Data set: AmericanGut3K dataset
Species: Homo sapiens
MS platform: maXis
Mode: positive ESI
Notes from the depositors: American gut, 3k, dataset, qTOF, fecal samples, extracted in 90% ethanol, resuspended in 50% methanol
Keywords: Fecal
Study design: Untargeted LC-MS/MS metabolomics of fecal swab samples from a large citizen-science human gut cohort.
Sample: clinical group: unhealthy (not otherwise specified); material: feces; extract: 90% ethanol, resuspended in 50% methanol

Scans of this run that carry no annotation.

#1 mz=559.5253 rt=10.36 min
124.0856;0.46
228.2392;0.52
251.1856;0.48
311.2673;0.48
345.8857;0.57
457.2754;1.00
463.2084;0.46
492.9176;0.48
556.4106;0.54
557.4064;0.61

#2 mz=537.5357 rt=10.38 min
85.0598;0.09
281.2937;0.13
282.2796;1.00
283.2835;0.30
284.2808;0.14
299.3047;0.17
304.9789;0.10
479.3269;0.19
535.3245;0.12
537.5291;0.77

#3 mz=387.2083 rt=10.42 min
216.9246;0.10
318.9591;0.10
321.2030;0.17
339.3383;0.10
341.1963;0.20
371.2190;0.12
385.2141;0.11
385.2573;1.00
385.2923;0.59

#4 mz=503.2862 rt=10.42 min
257.0277;0.05
300.8964;0.04
341.1974;0.07
437.1882;0.05
457.2774;0.10
485.3411;0.05
500.4875;0.06
501.2931;0.10
501.3819;0.16
503.2822;1.00

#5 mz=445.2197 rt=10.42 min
119.9571;0.14
139.0305;0.13
280.2846;0.13
326.9869;0.14
341.1891;0.12
399.2365;1.00
424.9849;0.13
440.4469;0.18
443.3029;0.24
443.3388;0.43

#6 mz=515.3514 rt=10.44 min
87.0404;0.06
98.9824;0.09
190.9004;0.05
426.2557;0.09
473.9940;0.06
495.8321;0.07
510.6524;0.08
513.3436;0.06
513.4951;0.10
515.3534;1.00

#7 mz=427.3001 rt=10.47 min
90.9776;0.16
293.0097;0.04
293.1478;0.06
324.1334;0.04
324.9260;0.04
383.2444;0.05
425.2589;0.05
425.2904;0.05
427.3025;1.00

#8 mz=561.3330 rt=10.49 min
559.3852;0.07
559.5172;1.00
561.3263;0.10

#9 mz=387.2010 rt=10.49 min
133.0854;0.07
180.9666;0.06
215.0983;0.05
301.0207;0.08
322.9753;0.11
341.1954;0.15
342.1976;0.06
371.2383;0.07
385.2547;0.32
387.1993;1.00

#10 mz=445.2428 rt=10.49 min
106.9660;0.05
139.0401;0.05
299.1472;0.05
341.1928;0.07
365.7452;0.05
399.2396;0.07
400.2336;0.08
443.3010;0.26
443.3387;0.19
445.2410;1.00

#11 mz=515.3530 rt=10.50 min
90.9788;0.05
156.1394;0.07
369.2140;0.06
428.2586;0.08
459.3373;0.06
469.3247;0.09
512.5001;0.08
513.2553;0.08
513.4158;0.15
515.3526;1.00

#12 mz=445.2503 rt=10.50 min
284.2655;0.18
295.1855;0.11
342.2000;0.18
381.2941;0.17
383.1742;0.11
399.2433;0.13
405.0047;0.11
443.0204;0.11
443.2883;0.42
443.3409;1.00

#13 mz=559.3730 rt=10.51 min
311.2902;0.06
415.2272;0.07
497.5732;0.07
515.3068;0.10
516.3140;0.07
556.3696;0.09
556.9558;0.07
557.3646;0.06
557.4661;0.07
559.3799;1.00

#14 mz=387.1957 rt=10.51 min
189.1244;0.05
296.3312;0.06
328.7092;0.12
341.1975;0.13
368.3859;0.05
385.2629;0.35
387.1957;1.00
